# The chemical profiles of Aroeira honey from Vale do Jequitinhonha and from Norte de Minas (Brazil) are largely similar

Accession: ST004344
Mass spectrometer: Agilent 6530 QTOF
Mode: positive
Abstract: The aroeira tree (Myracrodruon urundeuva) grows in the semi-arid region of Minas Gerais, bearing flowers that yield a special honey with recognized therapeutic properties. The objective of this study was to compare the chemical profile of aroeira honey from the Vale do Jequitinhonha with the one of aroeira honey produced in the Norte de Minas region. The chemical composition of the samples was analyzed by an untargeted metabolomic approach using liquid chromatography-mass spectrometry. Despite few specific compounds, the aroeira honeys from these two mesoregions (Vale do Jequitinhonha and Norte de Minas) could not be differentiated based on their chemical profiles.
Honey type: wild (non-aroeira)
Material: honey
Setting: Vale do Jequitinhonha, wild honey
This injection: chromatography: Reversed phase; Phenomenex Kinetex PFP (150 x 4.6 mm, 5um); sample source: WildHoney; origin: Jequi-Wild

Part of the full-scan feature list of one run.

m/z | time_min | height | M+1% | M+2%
223.066 | 7.06 | 1.1e3 | - | -
441.298 | 7.06 | 9.5e2 | - | -
141.961 | 7.08 | 1.1e3 | - | -
108.082 | 7.08 | 1.1e3 | - | -
167.034 | 7.08 | 1.0e3 | - | -
268.117 | 7.08 | 9.3e2 | - | -
260.093 | 7.09 | 1.8e3 | - | -
194.119 | 7.09 | 1.6e3 | - | -
231.084 | 7.09 | 1.0e3 | - | -
273.183 | 7.09 | 9.3e2 | - | -
138.964 | 7.09 | 1.5e3 | - | -
229.156 | 7.09 | 1.3e3 | - | -
144.982 | 7.09 | 9.5e2 | - | -
367.150 | 7.09 | 9.0e2 | - | -
111.045 | 7.10 | 2.3e3 | - | -
178.088 | 7.10 | 1.3e3 | - | -
391.212 | 7.10 | 9.5e2 | - | -
391.283 | 7.11 | 1.8e3 | - | -
178.085 | 7.11 | 1.4e3 | - | -
391.206 | 7.11 | 1.2e3 | - | -
328.140 | 7.12 | 1.9e3 | - | -
115.931 | 7.12 | 9.4e2 | - | -
311.075 | 7.13 | 3.2e3 | - | -
204.064 | 7.14 | 2.3e3 | - | -
122.968 | 7.14 | 1.4e3 | - | -
174.992 | 7.14 | 1.2e3 | - | -
306.134 | 7.14 | 1.1e3 | - | -
154.976 | 7.14 | 9.1e2 | - | -
353.303 | 7.15 | 1.1e3 | - | -
108.044 | 7.15 | 8.9e2 | - | -
103.054 | 7.15 | 1.4e3 | - | -
130.066 | 7.15 | 1.2e3 | - | -
114.066 | 7.15 | 9.2e2 | - | -
136.076 | 7.15 | 8.9e2 | - | -
284.150 | 7.16 | 3.0e3 | - | -
331.129 | 7.16 | 2.0e3 | - | -
329.173 | 7.16 | 1.7e3 | - | -
349.143 | 7.16 | 1.4e3 | - | -
149.060 | 7.17 | 1.7e3 | - | -
391.290 | 7.17 | 1.1e3 | - | -
